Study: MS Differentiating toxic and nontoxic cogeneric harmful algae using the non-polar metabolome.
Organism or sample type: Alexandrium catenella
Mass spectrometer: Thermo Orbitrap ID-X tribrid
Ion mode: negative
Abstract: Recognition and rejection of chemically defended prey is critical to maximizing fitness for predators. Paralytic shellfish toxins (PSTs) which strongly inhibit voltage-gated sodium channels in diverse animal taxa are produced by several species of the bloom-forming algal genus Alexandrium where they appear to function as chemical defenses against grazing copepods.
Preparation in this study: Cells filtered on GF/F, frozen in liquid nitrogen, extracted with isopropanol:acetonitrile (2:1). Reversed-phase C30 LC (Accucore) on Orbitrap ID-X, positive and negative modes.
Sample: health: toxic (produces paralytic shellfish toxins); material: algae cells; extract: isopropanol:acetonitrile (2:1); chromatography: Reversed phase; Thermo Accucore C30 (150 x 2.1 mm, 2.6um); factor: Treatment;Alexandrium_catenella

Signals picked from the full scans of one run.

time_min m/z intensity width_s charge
0.05 326.830 1.8e5 4 -
0.11 217.866 1.5e5 8 -
0.12 219.846 1.3e5 13 -
0.12 225.897 1.0e5 6 -
0.12 349.944 8.3e4 13 -
0.12 221.843 8.2e4 7 -
0.13 215.869 2.0e5 9 -
0.14 341.913 8.3e4 12 -
0.14 339.916 7.6e4 15 -
0.15 205.840 1.9e5 13 -
0.15 207.837 1.8e5 13 -
0.18 257.820 9.4e4 20 -
0.29 170.833 1.5e5 19 -
0.44 170.833 1.4e5 5 1
0.62 173.926 1.5e5 34 -
0.64 200.859 1.1e5 13 -
0.66 212.911 1.6e5 14 -
0.68 339.916 3.0e5 2 -
0.69 196.812 4.5e5 2 -
0.69 209.834 4.2e5 2 -
0.69 154.869 3.7e5 2 -
0.69 163.897 2.7e5 9 -
0.69 259.817 2.5e5 2 -
0.69 219.846 2.5e5 2 -
0.69 156.866 2.5e5 3 -
0.69 299.866 2.2e5 3 -
0.69 297.869 1.8e5 2 -
0.69 159.860 1.7e5 2 -
0.69 221.843 1.7e5 2 -
0.69 161.850 1.3e5 3 -
0.69 221.889 1.2e5 2 -
0.69 215.869 1.1e5 3 -
0.69 165.894 8.3e4 5 -
0.69 231.885 8.1e4 15 -
0.70 158.847 3.2e5 3 -
0.70 166.833 2.1e5 8 -
0.70 1197.535 1.7e5 3 1
0.70 595.261 8.9e4 3 -
0.71 283.130 3.8e5 5 1
0.71 243.099 2.0e5 8 -
0.71 172.830 1.3e5 3 -
0.71 585.232 1.1e5 3 -
0.71 949.672 9.5e4 2 1
0.71 436.126 9.1e4 4 -
0.72 1187.506 2.7e5 6 1
0.72 294.954 2.3e5 7 -
0.72 196.911 2.2e5 7 -
0.72 183.931 1.7e5 6 -
0.72 939.642 1.6e5 5 1
0.72 158.909 1.5e5 6 -
0.72 161.995 1.5e5 7 -
0.72 326.132 1.4e5 3 -
0.72 166.026 1.4e5 4 -
0.72 274.964 1.3e5 4 -
0.72 394.079 1.2e5 7 -
0.72 217.030 1.0e5 5 -
0.72 152.944 9.4e4 6 -
0.72 226.036 9.1e4 7 -
0.72 208.787 7.8e4 3 -
0.72 151.947 7.8e4 6 -
0.73 310.070 4.3e5 7 1
0.73 167.002 3.7e5 8 -
0.73 266.865 3.1e5 5 -
0.73 212.006 2.5e5 8 -
0.73 265.039 2.0e5 7 -
0.73 168.038 1.6e5 6 -
0.73 163.002 1.3e5 5 -
0.73 222.969 1.3e5 6 -
0.73 321.889 1.2e5 4 -
0.73 244.047 8.8e4 6 -
0.73 278.890 8.1e4 4 -
0.73 191.922 7.8e4 6 -
0.74 294.039 4.4e5 8 -
0.74 408.934 3.5e5 8 -
0.74 320.889 2.8e5 5 -
0.74 236.838 2.5e5 5 -
0.74 369.879 2.2e5 6 -
0.74 296.036 1.9e5 8 -
0.74 217.938 1.9e5 6 -
0.74 504.855 1.7e5 4 -
0.74 164.986 1.5e5 6 -
0.74 351.075 1.5e5 8 -
0.74 161.944 1.3e5 6 -
0.74 470.834 1.2e5 5 -
0.74 243.957 1.2e5 4 -
0.74 440.801 1.2e5 3 -
0.74 152.973 1.1e5 6 -
0.74 314.854 1.0e5 4 -
0.74 526.849 9.6e4 4 -
0.74 210.018 9.3e4 4 -
0.74 572.841 9.0e4 5 -
0.74 552.785 8.8e4 4 -
0.74 264.932 8.7e4 6 -
0.74 175.977 8.0e4 6 -
0.75 165.940 4.1e5 6 -
0.75 269.892 3.7e5 6 -
0.75 388.876 3.7e5 6 -
0.75 215.033 3.2e5 6 -
0.75 266.804 3.0e5 3 -
0.75 248.865 2.9e5 4 -
0.75 181.017 2.8e5 8 -
0.75 270.799 2.6e5 4 -
0.75 206.908 2.5e5 5 -
0.75 328.062 2.4e5 8 -
0.75 314.794 2.1e5 4 -
0.75 283.915 1.8e5 4 -
0.75 312.797 1.8e5 3 -
0.75 310.860 1.8e5 5 -
0.75 466.893 1.7e5 5 -
0.75 270.893 1.6e5 3 -
0.75 276.073 1.5e5 8 -
0.75 208.906 1.5e5 6 -
0.75 235.842 1.4e5 6 -
0.75 403.089 1.4e5 5 -
0.75 207.949 1.4e5 6 -
0.75 268.096 1.3e5 6 -
0.75 298.849 1.2e5 5 -
0.75 428.775 1.0e5 4 -
0.75 506.852 1.0e5 4 -
0.75 402.839 1.0e5 3 -
0.75 224.907 9.9e4 5 -
0.75 410.931 9.9e4 6 -
0.75 380.784 9.7e4 3 -
0.75 371.877 8.9e4 5 -
0.75 272.796 8.7e4 3 -
0.75 362.941 8.6e4 6 -
0.75 204.792 8.5e4 7 -
0.76 398.905 4.5e5 6 1
0.76 330.917 4.5e5 5 1
0.76 209.949 4.4e5 6 -
0.76 274.896 4.2e5 5 1
0.76 268.802 4.2e5 4 -
0.76 271.889 3.6e5 5 1
0.76 390.873 3.4e5 6 1
0.76 324.823 3.3e5 4 -
0.76 264.868 3.1e5 4 -
0.76 456.864 3.1e5 4 -
0.76 322.886 2.7e5 6 -
0.76 232.844 2.6e5 5 -
0.76 380.844 2.6e5 5 1
0.76 342.883 2.4e5 4 -
0.76 332.854 2.4e5 4 -
0.76 480.863 2.4e5 6 -
0.76 326.820 2.3e5 4 -
0.76 322.825 2.3e5 4 -
0.76 334.851 2.2e5 5 -
0.76 502.857 2.0e5 5 -
0.76 446.835 2.0e5 4 -
0.76 392.810 1.8e5 4 -
0.76 352.912 1.8e5 5 -
0.76 150.947 1.7e5 6 -
0.76 390.813 1.6e5 3 -
0.76 210.842 1.6e5 4 -
0.76 173.436 1.5e5 4 -
0.76 506.792 1.5e5 3 -
0.76 344.880 1.5e5 5 -
0.76 167.937 1.5e5 5 -
0.76 326.759 1.4e5 3 -
0.76 394.807 1.4e5 4 -
0.76 228.964 1.4e5 7 -
0.76 468.890 1.3e5 4 -
0.76 336.849 1.3e5 4 -
0.76 328.756 1.3e5 3 -
0.76 382.781 1.3e5 4 -
0.76 384.778 1.3e5 3 -
0.76 450.830 1.3e5 3 -
0.76 562.812 1.3e5 4 -
0.76 436.806 1.2e5 4 -
0.76 516.821 1.2e5 3 -
0.76 196.025 1.2e5 9 -
0.76 316.791 1.2e5 4 -
0.76 286.922 1.2e5 5 -
0.76 430.772 1.2e5 3 -
0.76 524.852 1.1e5 2 -
0.76 400.842 1.1e5 3 -
0.76 426.838 1.1e5 4 -
0.76 508.789 9.9e4 3 -
0.76 208.845 9.5e4 3 -
0.76 254.839 9.1e4 4 -
0.76 580.872 8.7e4 4 -
0.76 212.940 8.6e4 5 -
0.76 296.851 8.6e4 5 -
0.76 233.845 8.0e4 5 -
0.76 212.839 7.8e4 3 -
0.76 410.871 7.7e4 3 -
0.76 201.951 7.7e4 5 -
0.76 450.769 7.7e4 3 -
0.77 234.841 4.6e5 5 -
0.77 284.925 3.0e5 6 -
0.77 192.959 2.8e5 6 -
0.77 458.861 2.3e5 5 -
0.77 378.847 2.3e5 5 1
0.77 448.832 2.2e5 4 -
0.77 512.886 2.1e5 6 -
0.77 312.857 1.9e5 5 -
0.77 438.803 1.8e5 5 -
0.77 312.067 1.7e5 7 -
0.77 306.939 1.6e5 4 -
0.77 494.826 1.5e5 4 1
0.77 358.850 1.3e5 6 -
0.77 268.862 1.2e5 5 -
0.77 175.969 1.2e5 6 -
0.77 290.957 1.1e5 6 -
0.77 356.852 1.0e5 6 -
0.77 159.905 9.8e4 4 -
0.77 324.883 9.6e4 4 -
0.77 152.884 8.9e4 4 -
0.77 238.835 8.3e4 6 -
0.77 186.925 8.3e4 5 -
0.77 258.833 8.3e4 4 -
0.77 460.859 7.6e4 4 -
0.78 370.876 2.8e5 6 -
0.78 482.860 2.2e5 5 1
0.78 472.831 1.7e5 5 1
0.78 159.905 1.5e5 6 -
0.78 291.947 1.4e5 4 -
0.78 570.843 1.3e5 4 -
0.78 513.887 1.2e5 6 -
0.78 154.970 1.0e5 6 -
0.78 505.855 8.5e4 3 -
0.78 586.810 8.1e4 2 -
0.79 268.041 3.0e5 8 -
0.79 436.867 2.0e5 6 -
0.79 434.869 2.0e5 6 -
0.79 522.915 1.6e5 6 -
0.79 560.875 1.3e5 5 -
0.79 481.864 1.2e5 4 -
0.79 209.013 9.5e4 6 -
0.79 232.998 9.3e4 7 -
0.79 321.038 2.7e5 7 -
0.79 490.892 2.4e5 7 -
0.79 492.889 2.1e5 6 -
0.79 380.905 1.7e5 9 -
0.79 568.907 1.7e5 2 -
0.79 558.878 1.4e5 5 -
0.79 354.096 1.2e5 8 -
0.79 240.052 1.1e5 6 -
0.79 626.866 1.1e5 4 -
0.79 323.035 9.9e4 6 -
0.79 380.110 8.1e4 7 -
0.79 550.848 7.7e4 4 -
0.80 454.927 4.5e5 4 1
0.80 340.946 4.4e5 8 1
0.80 500.921 3.1e5 4 1
0.80 279.064 2.1e5 5 -
0.80 212.057 1.8e5 10 -
0.80 491.893 1.4e5 4 -
0.80 196.011 1.4e5 12 -
0.80 291.065 1.4e5 3 -
0.80 299.866 1.4e5 7 -
0.80 276.101 1.3e5 6 -
0.80 342.119 1.3e5 3 -
0.80 275.069 1.1e5 6 -
0.80 462.191 9.4e4 2 -
0.81 373.142 4.6e5 7 1
0.81 391.153 4.4e5 6 -
0.81 379.116 4.2e5 6 -
0.81 303.101 2.7e5 5 -
0.81 433.164 2.5e5 6 -
0.81 434.195 2.4e5 4 -
0.81 307.096 2.4e5 6 -
0.81 293.080 2.1e5 4 -
0.81 403.117 2.0e5 6 -
0.81 332.150 1.7e5 4 -
0.81 461.159 1.6e5 7 -
0.81 381.113 1.5e5 7 -
0.81 435.099 1.4e5 4 -
0.81 385.106 1.4e5 6 -
0.81 409.127 1.3e5 5 -
0.81 437.114 1.3e5 4 -
0.81 503.206 1.3e5 8 -
0.81 310.093 1.3e5 3 -
0.81 427.153 1.3e5 5 -
0.81 477.190 1.3e5 8 -
0.81 471.143 1.2e5 9 -
0.81 335.108 1.1e5 4 -
0.81 277.085 1.1e5 3 -
0.81 220.098 1.1e5 3 -
0.81 374.221 1.0e5 4 -
0.81 289.085 1.0e5 5 -
0.81 261.138 9.7e4 4 -
0.82 457.164 4.2e5 4 1
0.82 489.191 3.9e5 5 -
0.82 731.320 3.5e5 5 1
0.82 387.122 3.3e5 6 1
0.82 359.126 3.2e5 5 -
0.82 401.137 3.2e5 6 1
0.82 375.121 2.9e5 4 -
0.82 415.138 2.9e5 4 -
0.82 421.127 2.8e5 6 -
0.82 441.169 2.8e5 7 -
0.82 192.067 2.7e5 4 -
0.82 747.316 2.7e5 6 1
0.82 421.164 2.5e5 7 -
0.82 331.095 2.5e5 8 -
0.82 439.153 2.3e5 7 -
0.82 377.137 2.2e5 5 -
0.82 347.126 2.0e5 3 -
0.82 287.114 1.9e5 7 -
0.82 315.100 1.9e5 4 -
0.82 405.088 1.8e5 6 -
0.82 455.148 1.8e5 5 -
0.82 349.106 1.8e5 6 -
0.82 313.129 1.7e5 9 -
0.82 343.116 1.7e5 4 -
0.82 447.143 1.7e5 7 -
0.82 765.326 1.6e5 6 -
0.82 447.180 1.6e5 7 -
0.82 441.133 1.6e5 4 -
0.82 393.150 1.6e5 4 -
0.82 241.108 1.6e5 8 -
0.82 280.047 1.6e5 6 -
0.82 443.185 1.6e5 7 -
0.82 413.174 1.5e5 6 -
0.82 451.138 1.5e5 5 -
0.82 333.134 1.4e5 9 -
0.82 473.159 1.4e5 8 -
0.82 417.169 1.3e5 7 -
0.82 515.170 1.3e5 7 -
0.82 503.170 1.3e5 7 -
0.82 335.127 1.3e5 7 -
0.82 491.188 1.3e5 4 -
0.82 508.196 1.2e5 4 -
0.82 515.207 1.1e5 5 -
0.82 519.201 1.1e5 4 -
0.82 361.123 1.0e5 6 -
0.82 485.159 1.0e5 6 -
0.82 595.260 1.0e5 6 -
0.82 439.130 1.0e5 7 -
0.82 269.044 9.4e4 8 -
0.82 293.104 9.3e4 7 -
0.82 309.098 9.3e4 12 -
0.82 1198.538 9.3e4 3 -
0.82 377.119 9.1e4 5 -
0.83 259.119 4.4e5 7 -
0.83 343.131 4.3e5 6 1
0.83 419.148 3.9e5 6 -
0.83 507.157 3.8e5 6 -
0.83 415.153 3.5e5 7 -
0.83 343.139 3.5e5 7 -
0.83 509.154 3.0e5 4 -
0.83 385.142 2.6e5 5 -
0.83 517.186 2.6e5 7 -
0.83 445.163 2.6e5 6 -
0.83 473.195 2.5e5 7 -
0.83 466.186 2.4e5 5 -
0.83 333.111 2.4e5 7 -
0.83 407.129 2.3e5 7 -
0.83 485.196 2.2e5 8 -
0.83 407.112 2.1e5 6 -
0.83 369.111 2.0e5 6 -
0.83 351.145 2.0e5 10 -
0.83 417.132 1.9e5 6 -
0.83 449.159 1.9e5 6 -
0.83 463.175 1.9e5 6 -
0.83 399.158 1.9e5 6 -
0.83 347.150 1.9e5 8 -
0.83 251.129 1.9e5 11 -
0.83 173.435 1.8e5 17 -
0.83 413.137 1.8e5 4 -
0.83 499.175 1.8e5 7 -
0.83 525.167 1.8e5 4 -
0.83 435.143 1.8e5 6 -
0.83 291.124 1.8e5 8 -
0.83 763.310 1.8e5 7 -
0.83 361.106 1.7e5 5 -
0.83 393.168 1.7e5 5 -
0.83 165.022 1.7e5 12 -
0.83 367.140 1.6e5 8 -
0.83 399.122 1.6e5 6 -
0.83 391.116 1.6e5 6 -
0.83 393.155 1.6e5 8 -
0.83 481.140 1.6e5 3 -
0.83 351.121 1.5e5 7 -
0.83 775.355 1.5e5 7 -
0.83 377.160 1.5e5 6 -
0.83 481.209 1.5e5 7 -
0.83 491.162 1.5e5 8 -
0.83 477.146 1.5e5 4 -
0.83 283.119 1.4e5 8 -
0.83 461.151 1.4e5 8 -
0.83 353.137 1.4e5 4 -
0.83 469.164 1.4e5 8 -
0.83 389.155 1.4e5 6 -
0.83 443.148 1.4e5 7 -
0.83 363.139 1.3e5 4 -
0.83 387.139 1.2e5 3 -
0.83 493.159 1.2e5 5 -
0.83 486.199 1.2e5 7 -
0.83 767.297 1.2e5 3 -
0.83 365.137 1.2e5 7 -
0.83 711.339 1.2e5 8 -
0.83 443.166 1.2e5 3 -
0.83 749.326 1.1e5 11 -
0.83 321.111 1.1e5 6 -
0.83 357.111 1.1e5 5 -
0.83 187.083 1.1e5 6 -
0.83 449.195 1.1e5 5 -
0.83 197.082 1.1e5 6 -
0.83 401.174 1.1e5 3 -
